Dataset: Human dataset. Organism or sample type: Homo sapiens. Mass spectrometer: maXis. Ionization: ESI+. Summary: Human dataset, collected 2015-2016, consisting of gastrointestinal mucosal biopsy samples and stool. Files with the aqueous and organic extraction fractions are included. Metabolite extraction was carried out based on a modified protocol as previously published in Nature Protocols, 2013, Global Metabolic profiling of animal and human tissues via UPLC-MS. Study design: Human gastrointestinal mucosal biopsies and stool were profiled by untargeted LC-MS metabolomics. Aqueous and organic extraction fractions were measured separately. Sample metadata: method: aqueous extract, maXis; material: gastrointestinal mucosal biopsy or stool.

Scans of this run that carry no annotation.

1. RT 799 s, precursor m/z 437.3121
113.001, 62 | 145.015, 10 | 149.026, 27 | 151.022, 9 | 158.970, 16 | 169.032, 100 | 171.046, 9 | 184.896, 9 |
187.038, 11 | 193.061, 8 | 197.229, 10 | 201.047, 8 | 209.053, 12 | 211.090, 8 | 215.016, 8 | 215.074, 9 |
222.125, 11 | 235.800, 9 | 241.110, 8 | 249.287, 9 | 266.292, 20 | 271.180, 8 | 287.204, 9 | 301.206, 11 |
394.400, 9 | 400.264, 12 | 410.925, 10 | 415.478, 9

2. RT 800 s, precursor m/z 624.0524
331.964, 3 | 393.983, 4 | 413.988, 3 | 415.986, 3 | 455.998, 4 | 476.007, 3 | 478.002, 7 | 540.023, 19 |
541.022, 3 | 558.032, 7 | 622.048, 100 | 624.048, 3

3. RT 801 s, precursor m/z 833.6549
102.090, 14 | 117.096, 12 | 123.097, 11 | 147.008, 16 | 155.186, 11 | 181.968, 12 | 184.079, 85 | 185.108, 16 |
186.088, 14 | 204.099, 11 | 241.252, 14 | 261.054, 15 | 283.026, 11 | 322.014, 14 | 359.238, 11 | 359.269, 11 |
366.159, 12 | 383.032, 13 | 603.557, 12 | 627.385, 12 | 661.397, 14 | 684.643, 20 | 756.583, 12 | 761.594, 12 |
830.666, 12 | 831.354, 14 | 831.577, 13 | 833.647, 100

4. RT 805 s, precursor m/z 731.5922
89.981, 4 | 95.044, 4 | 104.107, 4 | 125.006, 5 | 133.100, 4 | 153.132, 4 | 177.165, 4 | 183.992, 5 |
184.079, 100 | 185.076, 5 | 185.095, 4 | 190.817, 4 | 221.237, 4 | 239.246, 4 | 264.282, 4 | 265.265, 4 |
266.163, 4 | 294.292, 4 | 330.051, 4 | 339.298, 5 | 365.322, 4 | 392.287, 4 | 393.304, 5 | 413.282, 4 |
426.162, 3 | 439.878, 4 | 590.608, 3 | 636.113, 4

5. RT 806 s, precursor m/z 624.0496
289.953, 2 | 331.962, 2 | 393.979, 5 | 413.988, 3 | 415.983, 3 | 456.000, 5 | 476.007, 6 | 478.003, 7 |
540.019, 19 | 558.032, 6 | 622.046, 100 | 624.045, 3

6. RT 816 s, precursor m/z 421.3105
125.058, 10 | 135.979, 6 | 141.006, 6 | 143.002, 10 | 146.973, 9 | 149.021, 13 | 154.994, 8 | 157.012, 6 |
158.012, 6 | 159.009, 7 | 185.001, 8 | 188.998, 7 | 197.051, 7 | 201.036, 7 | 214.012, 8 | 254.134, 7 |
265.087, 10 | 267.172, 7 | 276.832, 6 | 306.813, 6 | 309.182, 11 | 323.192, 8 | 329.249, 6 | 365.247, 34 |
395.338, 8 | 396.220, 6 | 419.337, 9 | 421.312, 100

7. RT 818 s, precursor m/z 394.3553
134.099, 16 | 135.102, 2 | 210.135, 1 | 251.171, 1 | 282.233, 1 | 322.259, 11 | 323.266, 7 | 324.272, 2 |
394.356, 100

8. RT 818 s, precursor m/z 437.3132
94.989, 14 | 109.105, 19 | 111.122, 14 | 113.001, 77 | 114.007, 15 | 136.074, 15 | 149.027, 19 | 149.145, 14 |
151.025, 16 | 165.990, 14 | 167.031, 16 | 169.031, 100 | 170.026, 15 | 181.005, 16 | 187.039, 19 | 195.109, 13 |
215.008, 14 | 237.995, 15 | 239.054, 18 | 251.168, 15 | 267.120, 14 | 270.316, 16 | 286.192, 14 | 297.185, 14 |
319.311, 16 | 323.212, 16 | 435.334, 16 | 435.446, 16

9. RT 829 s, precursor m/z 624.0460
331.959, 3 | 351.968, 2 | 393.978, 4 | 413.985, 4 | 415.979, 3 | 455.996, 5 | 476.001, 5 | 477.998, 7 |
540.016, 18 | 541.016, 2 | 558.026, 6 | 622.042, 100 | 624.041, 4

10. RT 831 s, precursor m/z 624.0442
331.959, 3 | 393.978, 5 | 413.986, 4 | 415.979, 3 | 455.996, 3 | 476.000, 4 | 477.999, 8 | 540.016, 15 |
558.027, 7 | 622.039, 100 | 624.041, 3

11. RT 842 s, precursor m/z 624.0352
289.945, 2 | 331.956, 3 | 393.969, 4 | 413.976, 3 | 415.973, 3 | 455.987, 3 | 475.991, 5 | 477.990, 7 |
540.008, 16 | 541.008, 3 | 558.019, 6 | 622.030, 100 | 624.032, 3

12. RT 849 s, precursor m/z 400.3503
97.999, 15 | 99.076, 5 | 124.996, 5 | 149.010, 5 | 169.007, 6 | 171.104, 6 | 172.137, 6 | 188.136, 5 |
190.903, 5 | 199.065, 5 | 233.072, 6 | 261.227, 5 | 263.145, 5 | 280.939, 5 | 281.124, 5 | 287.230, 4 |
289.205, 6 | 309.188, 5 | 310.294, 6 | 314.316, 5 | 358.163, 4 | 367.256, 5 | 370.306, 5 | 385.325, 8 |
386.327, 8 | 395.266, 5 | 396.350, 6 | 400.356, 100

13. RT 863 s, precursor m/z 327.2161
136.068, 10 | 143.109, 9 | 159.113, 11 | 171.069, 10 | 175.865, 9 | 180.943, 9 | 191.172, 9 | 199.091, 10 |
199.885, 10 | 204.851, 9 | 204.885, 9 | 211.875, 10 | 212.861, 10 | 213.091, 13 | 215.168, 10 | 215.882, 13 |
223.119, 9 | 228.884, 11 | 231.882, 10 | 232.945, 10 | 239.874, 10 | 256.259, 9 | 257.252, 9 | 266.035, 11 |
285.276, 10 | 291.229, 10 | 325.206, 24 | 327.217, 100

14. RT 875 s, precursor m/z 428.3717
145.055, 8 | 158.965, 6 | 165.087, 5 | 181.195, 5 | 190.889, 5 | 191.098, 5 | 201.118, 6 | 207.156, 5 |
221.125, 5 | 227.046, 5 | 230.152, 5 | 236.860, 5 | 240.147, 5 | 267.086, 6 | 269.182, 5 | 273.212, 8 |
275.164, 6 | 275.276, 5 | 293.175, 7 | 324.305, 7 | 344.082, 6 | 371.164, 6 | 371.298, 5 | 400.465, 5 |
414.366, 5 | 425.337, 6 | 426.126, 5 | 428.370, 100

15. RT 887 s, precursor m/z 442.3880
118.962, 13 | 137.134, 13 | 167.095, 12 | 176.962, 7 | 202.954, 7 | 211.139, 9 | 214.006, 9 | 246.182, 6 |
246.210, 8 | 250.074, 8 | 265.240, 6 | 277.211, 7 | 297.917, 9 | 299.198, 13 | 300.148, 9 | 314.204, 7 |
315.149, 7 | 321.244, 9 | 361.254, 9 | 397.252, 10 | 398.330, 10 | 399.259, 9 | 401.212, 6 | 412.999, 6 |
426.363, 6 | 435.950, 7 | 440.396, 13 | 442.384, 100

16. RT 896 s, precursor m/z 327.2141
98.964, 17 | 109.103, 16 | 112.048, 15 | 130.076, 17 | 135.109, 15 | 142.061, 17 | 151.026, 15 | 158.155, 18 |
165.102, 14 | 170.112, 14 | 183.082, 19 | 192.865, 28 | 197.048, 19 | 204.844, 14 | 215.870, 27 | 217.864, 14 |
221.118, 15 | 221.871, 16 | 233.891, 29 | 238.871, 21 | 239.076, 15 | 239.156, 14 | 243.116, 14 | 243.881, 14 |
251.893, 21 | 283.168, 16 | 325.201, 33 | 327.218, 100

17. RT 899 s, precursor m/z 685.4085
140.061, 7 | 177.094, 6 | 189.999, 6 | 233.059, 9 | 252.960, 6 | 277.164, 7 | 282.263, 6 | 294.298, 7 |
296.888, 6 | 329.244, 9 | 337.158, 8 | 365.714, 8 | 381.112, 5 | 383.140, 7 | 396.214, 6 | 406.011, 7 |
415.226, 8 | 417.952, 6 | 445.132, 5 | 476.155, 6 | 495.192, 6 | 519.225, 7 | 608.367, 6 | 609.343, 5 |
609.387, 7 | 653.978, 6 | 683.392, 10 | 685.401, 100

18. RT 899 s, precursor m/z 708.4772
240.013, 6 | 373.209, 7 | 383.123, 8 | 384.127, 7 | 436.966, 6 | 438.384, 5 | 439.179, 29 | 440.209, 9 |
495.241, 78 | 495.357, 8 | 496.245, 26 | 497.248, 9 | 551.299, 100 | 551.380, 9 | 552.307, 45 | 553.308, 11 |
554.306, 6 | 576.377, 6 | 607.360, 80 | 607.494, 9 | 608.369, 32 | 608.459, 6 | 609.369, 10 | 660.694, 5 |
663.431, 54 | 664.425, 27 | 665.439, 16 | 666.449, 6

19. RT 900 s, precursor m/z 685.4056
191.905, 7 | 224.994, 5 | 342.198, 4 | 351.229, 6 | 393.945, 4 | 433.135, 3 | 459.184, 3 | 495.231, 3 |
497.219, 3 | 521.342, 4 | 530.962, 3 | 540.629, 3 | 552.305, 4 | 570.883, 4 | 605.785, 3 | 608.327, 3 |
609.401, 3 | 617.530, 5 | 670.473, 3 | 683.372, 3 | 683.408, 3 | 683.485, 3 | 683.646, 3 | 685.402, 100

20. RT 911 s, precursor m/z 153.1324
94.979, 8 | 96.074, 17 | 111.088, 10 | 125.102, 14 | 131.965, 8 | 134.039, 8 | 138.109, 7 | 153.133, 100

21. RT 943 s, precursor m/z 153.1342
53.068, 8 | 84.046, 9 | 96.076, 12 | 97.076, 10 | 98.082, 9 | 106.063, 8 | 108.080, 9 | 108.915, 7 |
109.069, 5 | 111.089, 13 | 123.095, 4 | 124.090, 8 | 125.101, 8 | 135.028, 6 | 137.099, 8 | 138.099, 8 |
138.144, 8 | 153.136, 100

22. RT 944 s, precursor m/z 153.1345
96.076, 19 | 110.083, 6 | 111.090, 18 | 111.109, 7 | 112.096, 10 | 123.084, 8 | 124.151, 10 | 125.106, 22 |
125.125, 7 | 126.101, 7 | 135.093, 9 | 137.102, 13 | 153.135, 100

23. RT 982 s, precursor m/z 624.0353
331.953, 2 | 393.971, 5 | 413.977, 3 | 455.986, 4 | 475.995, 5 | 477.988, 6 | 540.003, 15 | 541.008, 2 |
558.016, 7 | 622.030, 100 | 624.036, 4

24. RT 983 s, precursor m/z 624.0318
331.955, 3 | 393.971, 4 | 415.972, 2 | 455.986, 3 | 475.992, 5 | 477.989, 8 | 540.006, 18 | 541.007, 2 |
558.018, 6 | 622.029, 100 | 624.032, 3

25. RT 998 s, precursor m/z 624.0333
331.952, 3 | 393.970, 4 | 413.975, 3 | 415.972, 2 | 455.987, 3 | 475.992, 3 | 477.990, 6 | 540.006, 13 |
558.017, 6 | 622.029, 100 | 624.033, 3

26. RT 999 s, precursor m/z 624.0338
331.952, 2 | 393.969, 3 | 413.977, 3 | 415.971, 3 | 455.987, 3 | 475.993, 3 | 477.989, 5 | 540.006, 14 |
558.014, 5 | 622.029, 100 | 624.031, 3

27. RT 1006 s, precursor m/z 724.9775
129.110, 15 | 136.057, 12 | 152.052, 13 | 159.053, 15 | 264.907, 14 | 287.155, 12 | 301.156, 14 | 393.288, 14 |
468.257, 15 | 482.699, 13 | 494.947, 16 | 541.026, 23 | 562.640, 13 | 582.017, 30 | 588.650, 13 | 599.913, 16 |
603.051, 14 | 633.339, 16 | 683.934, 47 | 683.968, 29 | 684.967, 18 | 699.136, 13 | 701.876, 12 | 701.955, 100 |
702.955, 13 | 703.957, 71 | 711.949, 24 | 713.962, 21

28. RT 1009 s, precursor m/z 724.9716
129.108, 13 | 188.911, 13 | 201.994, 11 | 216.092, 16 | 248.898, 15 | 377.357, 12 | 396.657, 12 | 413.976, 11 |
437.716, 10 | 493.913, 10 | 503.777, 10 | 582.017, 13 | 599.652, 10 | 603.019, 16 | 619.929, 10 | 638.130, 13 |
639.949, 10 | 665.956, 16 | 681.950, 16 | 683.753, 11 | 683.951, 13 | 701.965, 100 | 702.978, 15 | 703.957, 58 |
704.963, 18 | 711.946, 28 | 712.959, 11 | 713.931, 17

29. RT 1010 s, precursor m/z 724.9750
105.069, 7 | 126.138, 8 | 239.854, 7 | 348.831, 7 | 365.827, 9 | 429.265, 7 | 451.733, 8 | 560.980, 12 |
565.439, 8 | 566.645, 8 | 582.004, 9 | 602.011, 13 | 606.383, 8 | 637.921, 11 | 637.958, 12 | 639.954, 8 |
664.954, 9 | 681.955, 13 | 681.970, 7 | 683.950, 8 | 684.967, 10 | 701.962, 100 | 702.978, 18 | 703.948, 31 |
704.958, 11 | 711.954, 25 | 713.943, 11 | 724.969, 9

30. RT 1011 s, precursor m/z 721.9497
152.055, 28 | 183.146, 14 | 259.077, 16 | 334.903, 15 | 372.987, 14 | 453.767, 14 | 472.940, 14 | 491.292, 14 |
491.349, 14 | 496.987, 16 | 498.047, 14 | 539.989, 17 | 571.054, 17 | 581.987, 21 | 587.709, 14 | 601.854, 16 |
602.026, 23 | 622.029, 17 | 623.026, 14 | 637.951, 17 | 663.942, 19 | 683.213, 14 | 683.943, 19 | 694.877, 14 |
701.963, 100 | 711.946, 21 | 712.562, 14 | 714.030, 14

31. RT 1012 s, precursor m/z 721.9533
152.059, 19 | 154.064, 21 | 178.121, 16 | 246.859, 16 | 286.199, 16 | 298.883, 23 | 320.096, 17 | 348.878, 16 |
424.435, 18 | 473.796, 17 | 495.889, 17 | 503.215, 16 | 511.911, 17 | 526.646, 16 | 542.173, 18 | 565.893, 17 |
575.647, 15 | 582.004, 23 | 582.034, 19 | 611.814, 18 | 622.044, 24 | 663.913, 16 | 681.955, 31 | 683.956, 18 |
701.960, 100 | 702.965, 19 | 711.943, 55 | 712.947, 19

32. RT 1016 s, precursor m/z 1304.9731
263.876, 5 | 281.837, 6 | 307.728, 6 | 323.294, 6 | 381.806, 7 | 504.138, 5 | 575.876, 6 | 585.706, 5 |
676.221, 6 | 681.959, 13 | 683.952, 24 | 685.939, 8 | 701.508, 6 | 701.964, 100 | 702.957, 22 | 703.960, 60 |
704.041, 7 | 704.134, 6 | 704.939, 6 | 711.958, 21 | 712.950, 6 | 713.948, 13 | 714.945, 6 | 723.003, 6 |
739.995, 6 | 853.509, 8 | 1292.698, 8 | 1304.964, 16

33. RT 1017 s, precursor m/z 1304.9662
230.887, 5 | 381.798, 5 | 398.944, 5 | 602.047, 5 | 620.557, 6 | 622.034, 5 | 681.966, 7 | 683.700, 5 |
683.956, 23 | 684.051, 5 | 685.250, 5 | 685.948, 21 | 701.960, 100 | 702.067, 8 | 702.113, 5 | 702.965, 17 |
703.956, 62 | 704.952, 6 | 705.004, 6 | 711.946, 20 | 712.960, 5 | 713.961, 12 | 714.971, 7 | 724.967, 5 |
726.987, 5 | 777.466, 5 | 1304.960, 19 | 1304.979, 21
